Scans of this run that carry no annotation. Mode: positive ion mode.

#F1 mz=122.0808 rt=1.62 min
strong (>30%): 78.0336 80.0490
medium (5-30%): 78.9849 96.0448

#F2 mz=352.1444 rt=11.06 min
strong (>30%): 352.1447
medium (5-30%): 130.0648 143.0725 281.1055 306.1010 307.1088 308.1170 309.1243

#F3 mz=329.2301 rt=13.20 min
strong (>30%): 98.9840
medium (5-30%): 174.9930 329.2296
weak (<5%): 80.9738

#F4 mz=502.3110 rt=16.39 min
strong (>30%): 502.3109
medium (5-30%): 500.2961
weak (<5%): 307.2640

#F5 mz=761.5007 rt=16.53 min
strong (>30%): 761.5017

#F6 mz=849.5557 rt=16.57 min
strong (>30%): 849.5532

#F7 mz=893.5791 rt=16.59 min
strong (>30%): 893.5804

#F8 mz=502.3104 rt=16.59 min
strong (>30%): 502.3109
medium (5-30%): 307.2639 500.2931
weak (<5%): 500.7963

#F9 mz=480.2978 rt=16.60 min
strong (>30%): 480.2988
medium (5-30%): 478.2804 478.7850

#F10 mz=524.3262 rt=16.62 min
strong (>30%): 524.3235
medium (5-30%): 522.3091

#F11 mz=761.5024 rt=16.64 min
strong (>30%): 761.5029

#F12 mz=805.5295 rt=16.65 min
strong (>30%): 805.5273
weak (<5%): 307.2634

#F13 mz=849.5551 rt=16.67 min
strong (>30%): 849.5533
weak (<5%): 307.2632

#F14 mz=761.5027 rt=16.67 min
strong (>30%): 761.5023
weak (<5%): 307.2640

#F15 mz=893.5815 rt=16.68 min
strong (>30%): 893.5797

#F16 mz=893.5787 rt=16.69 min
strong (>30%): 893.5795
weak (<5%): 307.2625

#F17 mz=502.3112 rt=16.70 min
strong (>30%): 502.3107
medium (5-30%): 307.2647

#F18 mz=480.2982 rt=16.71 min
strong (>30%): 480.2979
medium (5-30%): 307.2634

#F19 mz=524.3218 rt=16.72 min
strong (>30%): 524.3235
medium (5-30%): 307.2631

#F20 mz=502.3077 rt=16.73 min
strong (>30%): 502.3116
medium (5-30%): 307.2634

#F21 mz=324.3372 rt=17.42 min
strong (>30%): 324.3375
weak (<5%): 100.0874

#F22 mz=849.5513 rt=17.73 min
strong (>30%): 849.5522

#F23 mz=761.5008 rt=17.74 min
strong (>30%): 761.5002

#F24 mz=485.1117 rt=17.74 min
strong (>30%): 485.1116

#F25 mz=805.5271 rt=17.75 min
strong (>30%): 805.5264

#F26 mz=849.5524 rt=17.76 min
strong (>30%): 849.5527

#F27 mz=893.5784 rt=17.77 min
strong (>30%): 893.5774

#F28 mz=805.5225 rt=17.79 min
strong (>30%): 805.5261

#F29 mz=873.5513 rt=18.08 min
strong (>30%): 873.5515

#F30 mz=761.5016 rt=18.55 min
strong (>30%): 761.4996
medium (5-30%): 90.9764 226.9503

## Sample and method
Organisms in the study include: Alphaproteobacteria, Gammaproteobacteria, Epsilonproteobacteria, Rubrobacteridae
MS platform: maXis
Preparation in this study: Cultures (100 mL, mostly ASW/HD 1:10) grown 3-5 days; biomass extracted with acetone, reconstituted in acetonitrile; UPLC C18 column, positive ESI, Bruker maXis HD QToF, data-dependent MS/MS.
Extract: acetone extract of biomass
Method: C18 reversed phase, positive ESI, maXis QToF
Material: bacterial cells
Title: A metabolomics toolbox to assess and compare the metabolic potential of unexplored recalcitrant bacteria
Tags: recalcitrant bacteria, marine bacteria, soil bacteria, novel bacteria species
MassIVE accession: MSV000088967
